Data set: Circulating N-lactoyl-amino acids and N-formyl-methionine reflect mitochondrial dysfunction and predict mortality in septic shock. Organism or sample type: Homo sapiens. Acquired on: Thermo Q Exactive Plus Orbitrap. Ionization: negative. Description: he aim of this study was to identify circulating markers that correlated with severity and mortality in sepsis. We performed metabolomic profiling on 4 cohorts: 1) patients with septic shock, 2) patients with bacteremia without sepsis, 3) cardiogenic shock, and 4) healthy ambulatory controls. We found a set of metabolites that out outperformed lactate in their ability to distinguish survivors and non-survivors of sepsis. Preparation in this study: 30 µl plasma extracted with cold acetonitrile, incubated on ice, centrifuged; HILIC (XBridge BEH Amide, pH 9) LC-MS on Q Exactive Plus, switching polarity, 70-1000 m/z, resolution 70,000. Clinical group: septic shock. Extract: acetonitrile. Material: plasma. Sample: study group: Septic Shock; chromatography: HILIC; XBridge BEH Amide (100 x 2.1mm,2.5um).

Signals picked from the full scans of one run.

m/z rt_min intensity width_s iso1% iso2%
378.081 4.71 1.9e5 7 - -
256.059 4.73 8.4e5 7 10 30
367.105 4.73 7.3e5 8 14 -
269.060 4.73 5.8e5 7 13 -
142.087 4.73 3.4e5 6 - -
473.178 4.73 2.7e5 7 21 -
397.116 4.73 2.5e5 6 - -
366.109 4.73 2.2e5 8 - -
183.052 4.73 1.7e5 8 - -
577.068 4.73 1.1e5 6 - -
155.108 4.73 1.1e5 8 - -
205.044 4.73 1.1e5 7 - -
339.056 4.73 1.0e5 7 - -
365.090 4.73 9.6e4 5 - -
225.077 4.73 8.2e4 6 - -
459.199 4.73 7.5e4 5 - -
361.151 4.73 6.7e4 31 - -
239.991 4.73 6.2e4 5 - -
243.124 4.75 1.3e6 7 15 -
189.077 4.75 4.4e5 5 - -
403.122 4.75 3.7e5 5 - -
275.071 4.75 3.3e5 6 - -
561.120 4.75 2.9e5 6 - -
297.146 4.75 2.8e5 6 - -
245.043 4.75 2.5e5 8 - -
214.102 4.75 2.4e5 6 - -
283.078 4.75 2.0e5 6 - -
211.001 4.75 1.9e5 6 - -
264.035 4.75 1.5e5 9 - -
247.040 4.75 8.3e4 7 - -
112.999 4.75 8.0e4 33 - -
102.064 4.75 7.9e4 43 - -
427.161 4.75 7.6e4 7 - -
468.171 4.77 1.2e6 6 14 -
464.240 4.77 8.7e5 5 - -
383.123 4.77 8.6e5 5 13 -
466.206 4.77 7.0e5 5 - -
343.187 4.77 7.0e5 6 18 -
360.130 4.77 6.8e5 5 - -
385.088 4.77 6.4e5 5 13 -
642.238 4.77 5.7e5 5 27 -
262.070 4.77 5.5e5 7 16 -
198.023 4.77 5.2e5 7 - -
387.053 4.77 4.6e5 6 - -
163.040 4.77 4.2e5 6 - -
162.023 4.77 4.0e5 6 - -
111.031 4.77 3.3e5 7 - -
958.886 4.77 3.2e5 6 27 -
181.064 4.77 2.8e5 6 - -
112.015 4.77 2.7e5 7 - -
401.157 4.77 2.6e5 5 - -
140.023 4.77 2.1e5 6 - -
335.074 4.77 2.0e5 6 - -
119.050 4.77 1.9e5 6 - -
544.148 4.77 1.6e5 5 - -
93.035 4.77 1.5e5 6 - -
202.049 4.77 1.5e5 7 - -
208.061 4.77 1.3e5 6 - -
559.155 4.77 1.1e5 5 - -
510.105 4.77 1.1e5 5 - -
242.052 4.77 1.0e5 7 - -
284.150 4.77 9.4e4 8 - -
287.150 4.77 9.1e4 8 - -
281.045 4.77 8.3e4 8 - -
266.013 4.77 7.8e4 12 - -
362.096 4.77 7.5e4 12 - -
326.172 4.77 7.4e4 7 - -
324.072 4.79 5.9e5 6 - -
425.135 4.79 3.4e5 12 - -
256.119 4.79 3.1e5 6 - -
244.094 4.79 3.1e5 6 - -
365.071 4.79 2.8e5 6 - -
541.266 4.79 2.7e5 6 40 -
122.000 4.79 2.4e5 8 - -
236.060 4.79 1.7e5 6 - -
154.062 4.79 1.7e5 8 - -
166.003 4.79 1.6e5 8 - -
188.093 4.79 1.4e5 12 - -
243.018 4.79 1.2e5 8 - -
301.042 4.81 9.6e5 8 13 11
544.178 4.81 6.5e5 3 - -
531.109 4.81 4.8e5 6 25 -
514.137 4.81 4.1e5 7 - -
443.167 4.81 3.2e5 6 - -
187.036 4.81 2.4e5 9 - -
529.144 4.81 2.2e5 6 - -
189.088 4.81 1.9e5 9 - -
705.177 4.81 1.4e5 5 - -
268.119 4.81 1.4e5 6 - -
146.025 4.81 1.3e5 46 - -
513.141 4.81 1.3e5 7 - -
342.083 4.81 1.2e5 7 - -
277.074 4.81 1.0e5 13 - -
122.025 4.81 7.7e4 19 - -
415.197 4.81 6.9e4 7 - -
756.283 4.83 8.9e5 5 39 -
683.194 4.83 7.0e5 6 30 -
389.084 4.83 4.1e5 8 16 -
506.152 4.83 3.0e5 7 - -
691.139 4.83 2.2e5 5 - -
654.163 4.83 2.0e5 6 - -
89.028 4.83 1.8e5 12 - -
312.823 4.83 1.8e5 49 - -
152.996 4.83 1.7e5 7 - -
72.577 4.83 1.6e5 5 - -
194.906 4.83 1.0e5 9 - -
536.163 4.83 9.7e4 10 - -
377.146 4.83 6.3e4 6 - -
364.062 4.83 6.2e4 6 - -
348.070 4.85 7.0e5 7 14 -
426.013 4.85 6.7e5 7 26 -
504.136 4.85 4.1e5 6 - -
471.126 4.85 4.0e5 7 24 -
483.148 4.85 2.7e5 8 20 -
107.038 4.85 2.4e5 5 - -
200.969 4.85 2.3e5 5 - -
561.155 4.85 2.2e5 5 33 -
374.073 4.85 1.9e5 5 - -
362.065 4.85 1.9e5 7 - -
136.007 4.85 1.5e5 7 - -
410.050 4.85 1.4e5 5 - -
191.020 4.85 1.4e5 14 - -
81.524 4.85 1.3e5 6 - -
112.937 4.85 1.1e5 6 - -
80.965 4.85 1.0e5 6 - -
502.120 4.85 8.4e4 5 - -
357.059 4.85 7.4e4 6 - -
423.109 4.85 6.9e4 5 - -
473.141 4.87 5.6e5 6 33 -
105.019 4.87 5.1e5 5 - -
198.075 4.87 4.1e5 6 - -
117.069 4.87 3.4e5 6 - -
134.028 4.87 2.9e5 7 - -
618.204 4.87 2.7e5 5 - -
424.106 4.87 2.4e5 7 - -
554.203 4.87 1.6e5 5 - -
266.067 4.87 1.4e5 7 - -
489.098 4.87 1.4e5 5 - -
547.178 4.87 1.4e5 7 - -
520.113 4.87 1.4e5 5 - -
822.162 4.87 1.2e5 3 - -
205.090 4.87 1.1e5 5 - -
343.995 4.87 8.8e4 14 - -
364.044 4.87 6.3e4 9 - -
181.000 4.87 6.1e4 12 - -
193.018 4.89 1.2e6 14 8 -
473.085 4.89 1.1e6 7 21 -
291.109 4.89 7.8e5 6 - -
194.057 4.89 3.6e5 6 - -
455.131 4.89 3.4e5 5 - -
82.954 4.89 3.4e5 22 - -
342.069 4.89 3.3e5 6 - -
521.152 4.89 3.1e5 5 - -
215.104 4.89 2.9e5 6 - -
206.960 4.89 2.7e5 5 - -
361.093 4.89 2.6e5 15 - -
220.065 4.89 2.1e5 7 - -
508.168 4.89 2.1e5 5 - -
503.098 4.89 1.5e5 5 - -
129.032 4.89 1.5e5 6 - -
226.083 4.89 1.4e5 5 - -
84.046 4.89 1.3e5 8 - -
283.119 4.89 1.2e5 6 - -
481.113 4.89 1.2e5 5 - -
84.951 4.89 1.2e5 16 - -
231.941 4.89 1.1e5 7 - -
489.059 4.89 1.0e5 7 - -
197.012 4.89 8.9e4 6 - -
477.113 4.89 8.7e4 5 - -
389.182 4.89 6.9e4 9 - -
132.020 4.89 6.2e4 36 - -
174.077 4.91 9.8e5 6 - -
377.096 4.91 9.7e5 5 - -
319.072 4.91 5.2e5 5 - -
223.098 4.91 4.5e5 7 13 -
227.961 4.91 3.6e5 6 - -
179.108 4.91 3.0e5 7 - -
176.002 4.91 2.8e5 6 - -
124.002 4.91 2.4e5 5 - -
357.083 4.91 2.4e5 5 - -
900.862 4.91 1.9e5 11 - -
273.000 4.91 1.8e5 6 - -
307.047 4.91 1.5e5 6 - -
723.115 4.91 1.3e5 5 - -
620.081 4.91 1.1e5 5 - -
150.017 4.91 1.1e5 6 - -
433.208 4.93 2.9e5 6 - -
199.038 4.93 2.7e5 6 - -
134.895 4.93 2.6e5 8 - -
281.067 4.93 2.5e5 7 - -
329.029 4.93 2.1e5 6 - -
418.001 4.93 1.6e5 5 - -
229.083 4.93 1.6e5 5 - -
328.125 4.93 1.3e5 11 - -
156.053 4.93 1.2e5 16 - -
164.000 4.93 1.1e5 5 - -
136.892 4.93 1.1e5 5 - -
331.072 4.93 1.0e5 6 - -
115.921 4.93 8.6e4 12 - -
90.010 4.93 7.8e4 36 - -
357.111 4.95 4.6e5 6 - -
359.127 4.95 4.5e5 5 - -
242.104 4.95 3.6e5 4 - -
230.067 4.95 2.4e5 5 - -
257.103 4.95 1.3e5 5 - -
356.114 4.95 1.0e5 5 - -
197.091 4.95 6.3e4 7 - -
102.056 4.96 1.1e6 6 - -
179.038 4.96 7.3e5 10 - -
379.136 4.96 3.5e5 6 17 -
247.094 4.96 3.3e5 7 - -
145.051 4.96 8.2e4 16 - -
333.119 4.96 7.5e4 5 - -
189.040 4.96 7.2e4 5 - -
261.029 4.98 1.0e6 8 - -
117.019 4.98 6.0e5 4 - -
293.069 4.98 4.5e5 5 - -
213.113 4.98 3.9e5 8 - -
99.007 4.98 2.4e5 7 - -
91.030 4.98 2.4e5 40 - -
138.020 4.98 2.2e5 7 - -
232.065 4.98 1.6e5 6 - -
338.109 4.98 1.4e5 7 - -
295.084 4.98 1.3e5 5 - -
128.072 5.00 1.2e6 6 - -
160.061 5.00 1.1e6 6 - -
142.051 5.00 8.7e5 7 - -
284.078 5.00 5.1e5 8 - -
206.010 5.00 4.1e5 8 - -
506.135 5.00 3.4e5 5 - -
287.161 5.00 3.3e5 5 - -
154.087 5.00 1.5e5 7 - -
94.030 5.00 7.0e4 19 - -
231.099 5.02 1.2e6 6 - -
103.004 5.02 9.1e5 15 - -
202.072 5.02 7.2e5 6 - -
123.056 5.02 5.5e5 9 - -
115.053 5.02 5.4e5 6 - -
245.043 5.02 5.4e5 6 - -
280.086 5.02 4.5e5 12 - -
291.102 5.02 4.0e5 8 - -
390.152 5.02 3.2e5 6 - -
332.130 5.02 2.7e5 7 - -
343.067 5.02 2.5e5 6 - -
195.066 5.02 2.4e5 5 - -
151.076 5.02 2.2e5 5 - -
340.125 5.02 2.1e5 12 - -
225.077 5.02 2.1e5 7 - -
354.142 5.02 1.9e5 6 - -
93.010 5.02 1.6e5 64 - -
209.067 5.02 1.4e5 10 - -
283.068 5.02 1.3e5 8 - -
306.086 5.04 1.4e6 6 - -
310.091 5.04 1.4e6 6 - -
89.043 5.04 9.9e5 3 - -
79.957 5.04 9.2e5 6 - -
375.141 5.04 8.3e5 8 - -
310.114 5.04 7.2e5 7 - -
180.034 5.04 6.8e5 8 - -
176.056 5.04 4.9e5 12 - -
265.106 5.04 4.8e5 6 - -
278.062 5.04 4.3e5 5 - -
125.007 5.04 3.9e5 7 - -
244.067 5.04 2.7e5 6 - -
187.036 5.04 2.7e5 8 - -
271.155 5.04 2.7e5 6 - -
367.135 5.04 2.2e5 5 - -
125.004 5.04 2.1e5 3 - -
268.083 5.04 2.1e5 3 - -
189.077 5.04 1.9e5 9 - -
181.051 5.04 1.7e5 15 - -
353.120 5.04 1.7e5 15 - -
299.136 5.06 1.0e6 5 - -
362.146 5.06 8.8e5 5 - -
285.083 5.06 8.4e5 8 - -
287.150 5.06 8.0e5 5 - -
365.121 5.06 7.5e5 5 - -
401.145 5.06 7.5e5 6 - -
506.151 5.06 7.3e5 7 - -
353.156 5.06 6.4e5 5 - -
425.135 5.06 6.3e5 6 - -
269.060 5.06 4.9e5 14 - -
371.140 5.06 4.9e5 6 - -
228.099 5.06 4.8e5 6 - -
184.098 5.06 4.6e5 7 - -
263.090 5.06 4.2e5 5 - -
512.171 5.06 4.0e5 6 - -
395.138 5.06 4.0e5 6 - -
379.161 5.06 3.8e5 7 - -
99.009 5.06 3.4e5 7 - -
176.039 5.06 3.3e5 6 - -
356.100 5.06 3.3e5 10 - -
403.160 5.06 3.2e5 7 - -
270.135 5.06 3.2e5 5 - -
112.016 5.06 2.6e5 3 - -
147.066 5.06 2.5e5 5 - -
172.098 5.06 2.5e5 7 - -
271.103 5.06 2.4e5 5 - -
142.014 5.06 2.3e5 16 - -
259.057 5.06 2.2e5 7 - -
236.060 5.06 2.2e5 10 - -
374.145 5.06 2.1e5 7 - -
264.072 5.06 2.1e5 12 - -
372.097 5.06 2.1e5 8 - -
169.070 5.06 2.0e5 13 - -
133.014 5.06 1.9e5 24 - -
96.009 5.06 1.9e5 36 - -
352.161 5.06 1.9e5 6 - -
88.004 5.06 1.8e5 19 - -
364.161 5.06 1.8e5 5 - -
112.040 5.06 1.6e5 15 - -
407.096 5.06 1.6e5 10 - -
259.013 5.08 1.4e6 6 - -
543.281 5.08 1.3e6 6 34 -
275.108 5.08 1.1e6 12 15 -
175.025 5.08 1.1e6 16 - -
242.052 5.08 1.0e6 10 - -
203.067 5.08 9.8e5 7 - -
318.114 5.08 7.0e5 7 - -
248.072 5.08 6.5e5 12 - -
278.515 5.08 6.5e5 5 - -
222.047 5.08 5.9e5 10 - -
311.666 5.08 5.6e5 5 - -
243.135 5.08 5.2e5 13 - -
192.034 5.08 5.2e5 14 - -
394.135 5.08 5.2e5 9 - -
130.051 5.08 4.8e5 14 - -
368.125 5.08 4.5e5 7 - -
179.063 5.08 4.4e5 15 - -
73.020 5.08 4.3e5 6 - -
713.224 5.08 3.4e5 5 - -
314.109 5.08 2.8e5 5 - -
146.082 5.08 2.3e5 7 - -
191.056 5.08 2.2e5 5 - -
155.108 5.08 2.2e5 5 - -
178.037 5.08 2.1e5 16 - -
254.053 5.08 2.0e5 7 - -
84.009 5.08 1.9e5 15 - -
191.093 5.08 1.8e5 6 - -
285.134 5.08 1.7e5 6 - -
305.161 5.08 1.5e5 9 - -
255.072 5.08 1.5e5 9 - -
96.017 5.08 1.5e5 9 - -
293.176 5.08 1.4e5 15 - -
359.102 5.08 1.2e5 8 - -
299.098 5.10 1.3e6 5 - -
312.094 5.10 8.3e5 7 - -
305.119 5.10 6.5e5 5 - -
473.124 5.10 6.4e5 3 - -
253.057 5.10 6.0e5 13 - -
145.062 5.10 5.2e5 10 - -
183.089 5.10 4.9e5 5 - -
485.166 5.10 4.6e5 6 - -
234.080 5.10 4.5e5 7 - -
259.077 5.10 4.1e5 13 - -
237.091 5.10 4.1e5 7 - -
86.025 5.10 3.6e5 5 - -
129.019 5.10 3.3e5 16 - -
344.137 5.10 3.0e5 6 - -
271.067 5.10 2.8e5 13 - -
404.707 5.10 2.6e5 7 - -
248.048 5.10 2.5e5 5 - -
121.039 5.10 2.2e5 10 - -
255.087 5.10 2.0e5 14 - -
104.062 5.10 1.9e5 9 - -
218.067 5.10 1.8e5 6 - -
195.033 5.10 1.8e5 17 - -
95.025 5.10 1.5e5 53 - -
329.109 5.12 8.4e5 7 - -
193.072 5.12 6.2e5 5 - -
158.046 5.12 4.7e5 9 - -
173.093 5.12 2.8e5 13 - -
541.265 5.12 2.5e5 5 - -
109.041 5.12 2.4e5 15 - -
230.013 5.12 2.3e5 7 - -
207.051 5.12 2.1e5 14 - -
113.020 5.12 2.0e5 7 - -
159.030 5.12 1.9e5 12 - -
92.032 5.12 1.8e5 7 - -
178.072 5.12 1.1e5 10 - -
162.059 5.14 1.4e6 6 - -
368.109 5.14 8.3e5 14 25 -
171.066 5.14 7.4e5 6 - -
446.203 5.14 7.0e5 6 - -
317.109 5.14 5.6e5 5 - -
399.127 5.14 5.1e5 6 - -
76.023 5.14 4.9e5 6 - -
452.223 5.14 4.5e5 5 - -
89.022 5.14 4.2e5 16 - -
335.129 5.14 4.0e5 7 - -
383.166 5.14 3.7e5 8 - -
301.067 5.14 3.1e5 5 - -
405.148 5.14 2.6e5 6 - -
321.080 5.14 2.1e5 15 - -
320.110 5.14 2.0e5 7 - -
222.070 5.14 1.3e5 5 - -
99.020 5.14 1.2e5 74 - -
143.021 5.14 1.2e5 20 - -
73.030 5.16 1.0e6 29 - -
377.146 5.16 9.1e5 13 - -
